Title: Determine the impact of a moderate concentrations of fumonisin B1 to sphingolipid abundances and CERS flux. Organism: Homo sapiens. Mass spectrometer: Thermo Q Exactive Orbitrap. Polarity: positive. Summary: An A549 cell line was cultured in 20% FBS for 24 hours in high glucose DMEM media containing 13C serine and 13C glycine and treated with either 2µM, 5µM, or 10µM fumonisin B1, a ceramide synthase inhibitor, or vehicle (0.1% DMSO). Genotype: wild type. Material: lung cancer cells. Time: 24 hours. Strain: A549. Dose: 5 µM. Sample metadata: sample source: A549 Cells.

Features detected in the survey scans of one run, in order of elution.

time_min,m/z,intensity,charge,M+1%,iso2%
13.51,1250.129,7.7e5,1,91,38
13.51,630.597,7.5e5,-,-,-
13.51,591.535,4.1e5,1,60,-
13.51,1455.373,4.0e5,1,97,61
13.51,626.572,3.8e5,1,39,-
13.51,1245.174,3.5e5,1,69,45
13.51,760.623,2.9e5,-,-,-
13.51,694.518,1.6e5,-,-,-
13.52,856.680,9.7e5,1,58,19
13.52,595.560,7.6e5,-,-,-
13.52,394.337,5.8e5,1,33,-
13.52,680.613,3.7e5,-,-,-
13.52,1267.205,3.1e5,1,112,-
13.52,1399.311,2.5e5,1,63,-
13.52,1300.146,2.4e5,1,87,-
13.52,1466.387,1.6e5,1,110,-
13.52,1450.257,1.5e5,-,-,-
13.53,646.582,1.4e6,1,40,-
13.53,966.755,9.5e5,1,73,27
13.53,805.708,9.3e5,1,46,14
13.53,702.549,5.9e5,1,48,-
13.53,840.720,4.0e5,-,-,-
13.53,1460.328,3.7e5,1,127,49
13.53,635.553,3.4e5,-,-,-
13.53,731.653,2.9e5,-,-,-
13.53,916.740,2.4e5,-,-,-
13.53,1665.571,1.9e5,-,-,-
13.53,1505.388,1.9e5,1,66,-
13.53,1404.266,1.8e5,-,-,-
13.53,878.660,1.8e5,-,-,-
13.53,1273.163,1.7e5,-,-,-
13.53,871.812,1.7e5,-,-,-
13.53,663.587,1.6e5,-,-,-
13.54,643.622,9.6e5,1,33,-
13.54,556.535,9.0e5,1,44,-
13.54,784.623,6.7e5,1,51,23
13.54,862.703,3.1e5,-,-,-
13.54,1405.269,2.6e5,-,-,-
13.54,668.656,1.6e5,-,-,-
13.55,840.796,1.0e6,-,-,-
13.55,860.696,2.3e5,1,67,-
13.55,1350.282,1.4e5,-,-,-
13.55,803.699,5.7e5,1,79,-
13.55,730.649,4.4e5,-,-,-
13.55,822.709,2.0e5,1,56,-
13.55,645.655,1.8e5,-,-,-
13.55,530.528,1.6e5,-,-,-
13.56,862.731,7.7e5,1,61,16
13.56,826.669,5.8e5,1,42,-
13.56,664.697,5.6e5,1,51,-
13.56,570.542,2.6e5,-,-,-
13.56,536.166,1.8e5,-,-,-
13.56,1452.256,1.6e5,1,125,-
13.56,925.671,1.5e5,-,-,-
13.56,917.744,1.4e5,-,-,-
13.56,1272.160,1.4e5,-,-,-
13.57,647.670,6.5e5,1,43,-
13.57,824.651,4.0e5,1,55,-
13.57,845.710,3.0e5,1,68,-
13.57,378.212,2.9e5,-,-,-
13.57,874.669,2.2e5,1,80,-
13.57,684.650,1.8e5,-,-,-
13.57,393.195,1.6e5,-,-,-
13.57,822.579,1.6e5,-,-,-
13.58,855.663,8.3e5,-,-,-
13.58,895.641,5.1e5,-,-,-
13.58,847.718,4.3e5,1,58,-
13.58,896.701,4.1e5,-,-,-
13.58,1246.534,3.3e5,2,112,-
13.58,838.184,2.7e5,-,-,-
13.58,1028.866,2.5e5,-,-,-
13.58,1614.463,2.3e5,-,-,-
13.58,840.191,2.1e5,-,-,-
13.58,792.781,2.0e5,-,-,-
13.58,845.814,1.9e5,-,-,-
13.58,1666.573,1.8e5,-,-,-
13.58,778.609,1.7e5,1,68,-
13.58,704.516,1.5e5,-,-,-
13.58,1206.314,1.4e5,-,-,-
13.59,853.657,7.3e5,1,56,-
13.59,636.620,3.9e5,-,-,-
13.59,1609.508,3.1e5,1,99,-
13.59,916.678,2.8e5,1,59,-
13.59,898.651,2.8e5,-,-,-
13.59,924.668,2.6e5,-,-,-
13.59,923.664,2.1e5,-,-,-
13.59,654.630,2.1e5,-,-,-
13.59,772.622,1.6e5,-,-,-
13.59,1630.394,1.5e5,1,149,-
13.60,500.472,1.1e6,1,35,-
13.60,634.613,3.6e5,1,50,-
13.60,714.603,3.2e5,-,-,-
13.60,831.723,2.8e5,-,-,-
13.60,660.490,1.6e5,-,-,-
13.60,1607.396,1.6e5,-,-,-
13.60,1236.548,1.5e5,2,111,-
13.60,362.217,1.5e5,-,-,-
13.60,652.624,1.4e5,-,-,-
13.61,839.188,4.0e5,-,-,-
13.61,896.645,3.3e5,-,-,-
13.61,780.616,2.1e5,-,-,-
13.61,883.699,1.9e5,-,-,-
13.61,846.673,1.6e5,-,-,-
13.61,808.623,5.5e5,1,59,-
13.61,824.698,4.5e5,-,-,-
13.61,1246.034,1.8e5,-,-,-
13.61,344.225,1.5e5,-,-,-
13.62,606.610,1.3e6,1,36,9
13.62,604.603,1.1e6,1,57,-
13.62,806.669,8.2e5,1,55,-
13.62,624.620,6.9e5,1,48,-
13.62,622.614,6.4e5,1,55,-
13.62,897.649,5.8e5,-,-,-
13.62,826.704,4.0e5,-,-,-
13.62,646.602,3.6e5,1,58,-
13.62,877.688,2.2e5,-,-,-
13.62,1615.467,1.8e5,1,63,-
13.63,726.698,1.1e6,1,31,-
13.63,784.734,1.1e6,-,-,-
13.63,1500.412,5.9e5,-,-,-
13.63,922.660,2.7e5,-,-,-
13.63,899.646,2.4e5,-,-,-
13.63,1559.403,2.4e5,-,-,-
13.63,1553.446,2.3e5,1,94,46
13.63,334.186,2.2e5,-,-,-
13.63,1503.409,1.9e5,-,-,-
13.63,850.776,1.5e5,-,-,-
13.64,865.706,1.2e6,1,46,-
13.64,628.552,4.0e5,-,-,-
13.64,825.700,2.6e5,-,-,-
13.64,789.689,1.6e5,-,-,-
13.64,1492.350,1.6e5,-,-,-
13.64,734.527,1.6e5,-,-,-
13.64,826.766,1.5e5,-,-,-
13.65,537.525,6.9e5,1,34,-
13.65,555.535,6.4e5,-,-,-
13.65,819.668,5.1e5,-,-,-
13.65,644.595,3.0e5,1,52,-
13.65,829.688,2.5e5,-,-,-
13.65,747.611,1.7e5,-,-,-
13.66,863.698,1.2e6,-,-,-
13.66,876.685,5.5e5,-,-,-
13.66,851.673,3.1e5,-,-,-
13.66,1061.644,2.4e5,-,-,-
13.66,669.544,1.5e5,-,-,-
13.66,539.498,1.5e5,-,-,-
13.66,752.559,1.4e5,-,-,-
13.67,1423.380,3.6e5,1,104,78
13.67,1494.357,2.5e5,1,71,-
13.67,1479.443,2.4e5,1,88,59
13.67,1060.640,2.1e5,-,-,-
13.67,1512.424,2.0e5,-,-,-
13.67,954.792,1.6e5,-,-,-
13.68,619.652,1.8e6,1,41,10
13.68,654.667,1.6e6,-,-,-
13.68,818.666,1.1e6,-,-,-
13.68,1332.322,9.5e5,1,92,46
13.68,693.629,7.6e5,1,39,-
13.68,1501.414,6.6e5,1,67,-
13.68,1445.361,6.4e5,1,89,48
13.68,1310.340,5.4e5,1,89,53
13.68,1499.413,4.6e5,-,-,-
13.68,629.552,2.6e5,-,-,-
13.68,906.696,2.2e5,1,71,-
13.68,1331.313,1.7e5,-,-,-
13.68,820.671,1.6e5,-,-,-
13.68,1534.408,1.6e5,1,112,-
13.68,676.649,8.0e5,-,-,-
13.68,864.703,6.0e5,-,-,-
13.68,1024.835,5.8e5,-,-,-
13.68,607.653,3.0e5,-,-,-
13.68,1305.303,2.0e5,1,56,-
13.68,794.574,1.8e5,-,-,-
13.68,618.646,1.6e5,-,-,-
13.68,635.651,1.6e5,-,-,-
13.68,1302.240,1.6e5,1,110,-
13.68,615.619,1.4e5,-,-,-
13.69,1327.285,3.4e5,1,80,36
13.69,882.696,2.7e5,-,-,-
13.69,1513.430,2.4e5,-,-,-
13.69,840.648,2.1e5,-,-,-
13.69,1043.614,1.5e5,-,-,-
13.70,670.612,1.2e6,1,59,-
13.70,1498.412,3.6e5,-,-,-
13.70,1326.281,2.6e5,-,-,-
13.70,1325.279,1.9e5,-,-,-
13.70,983.806,1.9e5,1,62,-
13.70,612.608,1.7e5,-,-,-
13.71,1274.194,2.6e5,1,85,-
13.72,893.743,5.4e5,-,-,-
13.72,1025.838,4.3e5,1,49,-
13.72,661.615,3.1e5,1,50,-
13.72,824.615,2.7e5,1,67,-
13.72,679.432,2.6e5,-,-,-
13.72,1503.413,2.0e5,-,-,-
13.72,814.716,1.6e5,-,-,-
13.73,876.793,1.2e6,-,-,-
13.73,802.633,1.1e6,1,67,72
13.73,313.274,7.1e5,1,22,-
13.73,847.677,2.2e5,-,-,-
